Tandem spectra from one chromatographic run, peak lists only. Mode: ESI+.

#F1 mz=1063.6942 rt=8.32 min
207.097: 8
253.068: 8
333.206: 10
443.246: 7
465.243: 8
475.256: 7
489.234: 7
557.344: 7
571.319: 7
587.352: 6
589.336: 14
603.364: 7
617.365: 7
627.356: 10
645.354: 8
715.447: 7
901.574: 7
903.570: 17
904.587: 10
917.598: 7
933.567: 13
934.571: 10
973.580: 7
975.608: 8
1029.685: 9
1060.666: 7
1061.695: 16
1063.693: 100

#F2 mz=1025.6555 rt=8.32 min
333.204: 49
429.258: 32
517.272: 25
541.317: 25
571.363: 28
613.370: 38
629.381: 39
641.366: 26
667.443: 25
669.396: 46
683.419: 30
709.426: 24
737.458: 35
741.443: 24
755.468: 37
769.484: 27
779.484: 45
781.477: 26
793.498: 27
821.513: 24
849.554: 26
867.551: 33
903.566: 25
921.607: 36
937.568: 38
939.574: 46
979.625: 25
1025.657: 100

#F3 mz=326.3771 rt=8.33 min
200.194: 5
284.294: 29
285.309: 7
324.322: 11
324.364: 11
326.382: 100

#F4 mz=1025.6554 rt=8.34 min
207.099: 31
333.203: 26
335.219: 24
445.259: 36
557.346: 44
629.382: 25
645.400: 32
669.397: 55
670.399: 31
683.419: 24
683.442: 26
693.400: 29
709.422: 27
723.451: 30
733.431: 26
739.479: 27
755.466: 30
779.474: 67
780.485: 32
781.488: 36
795.498: 27
849.549: 29
867.563: 59
868.570: 24
937.564: 35
939.583: 44
979.607: 25
1025.656: 100

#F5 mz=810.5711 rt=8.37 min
184.075: 12
185.041: 16
201.037: 95
202.042: 21
203.053: 62
295.113: 9
312.117: 24
313.122: 23
330.152: 13
348.285: 50
349.287: 12
418.328: 40
419.332: 18
432.346: 35
433.348: 14
448.335: 14
526.330: 7
582.360: 34
583.367: 9
596.380: 7
610.392: 22
611.398: 31
612.410: 7
640.400: 36
664.407: 15
792.564: 18
793.560: 7
810.572: 100

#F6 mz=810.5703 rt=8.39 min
146.980: 15
184.073: 87
185.045: 39
185.080: 17
201.038: 100
202.045: 47
203.051: 81
207.999: 22
312.116: 20
313.128: 37
330.148: 25
340.392: 16
348.285: 69
349.298: 15
413.265: 22
415.277: 16
417.371: 16
418.327: 39
432.341: 43
582.368: 43
594.418: 14
610.398: 31
611.397: 39
640.399: 28
641.412: 19
792.552: 26
793.566: 16
810.567: 76

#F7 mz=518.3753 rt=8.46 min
249.067: 6
305.131: 30
306.138: 3
361.191: 100
362.192: 17
417.253: 24
418.262: 4
473.315: 11

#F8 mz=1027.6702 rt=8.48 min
335.216: 32
405.223: 24
445.257: 33
539.332: 24
557.346: 37
605.361: 24
613.365: 19
629.371: 50
630.367: 23
669.399: 36
683.416: 23
685.457: 27
699.442: 24
717.455: 33
739.482: 29
740.481: 25
757.488: 33
763.484: 21
781.487: 71
782.493: 34
795.492: 23
851.562: 35
869.576: 49
870.580: 25
939.580: 53
940.588: 31
941.596: 30
1027.667: 100

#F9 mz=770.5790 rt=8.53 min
125.085: 11
126.090: 11
131.088: 13
137.060: 11
138.093: 57
139.077: 12
145.104: 12
156.104: 19
164.008: 14
184.074: 59
236.152: 17
261.219: 15
265.254: 14
273.221: 22
276.238: 12
277.214: 15
290.250: 100
291.228: 21
300.286: 17
308.258: 12
354.411: 12
402.332: 11
403.339: 14
420.346: 35
421.350: 14
438.360: 16
572.499: 12
590.508: 15

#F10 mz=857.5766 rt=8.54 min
195.101: 19
240.060: 18
265.137: 20
335.226: 22
393.350: 22
411.360: 47
412.367: 20
449.250: 18
457.254: 27
505.282: 29
527.330: 18
545.342: 38
557.335: 21
587.347: 27
599.358: 26
600.356: 21
617.364: 53
629.365: 31
656.461: 20
657.401: 29
681.401: 35
729.458: 24
751.464: 20
752.480: 24
769.484: 100
770.492: 55
771.489: 21
857.578: 29

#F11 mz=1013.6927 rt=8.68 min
159.115: 15
277.213: 17
335.220: 26
405.221: 15
517.344: 19
555.362: 28
613.371: 17
615.371: 21
717.459: 16
725.440: 29
727.468: 16
739.476: 24
755.476: 21
765.498: 19
773.476: 16
779.492: 16
795.493: 23
797.501: 20
827.565: 15
837.497: 18
885.565: 28
886.567: 16
907.599: 25
925.600: 95
926.604: 51
927.605: 17
1011.695: 17
1013.688: 100

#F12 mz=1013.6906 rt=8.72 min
335.220: 16
557.346: 13
587.357: 12
613.372: 13
629.367: 15
683.455: 12
685.470: 17
699.454: 12
701.459: 21
717.455: 14
725.458: 13
739.481: 17
740.484: 17
741.492: 20
757.478: 12
781.498: 12
797.477: 17
837.513: 14
853.585: 25
867.593: 14
885.572: 25
907.591: 12
923.585: 13
925.601: 53
926.608: 31
927.614: 15
1011.673: 17
1013.694: 100

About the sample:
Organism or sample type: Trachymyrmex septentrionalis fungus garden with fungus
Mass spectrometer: maXis
Material: fungus garden
Extract: dichloromethane-methanol 2:1
Strain: JKS1884
Method: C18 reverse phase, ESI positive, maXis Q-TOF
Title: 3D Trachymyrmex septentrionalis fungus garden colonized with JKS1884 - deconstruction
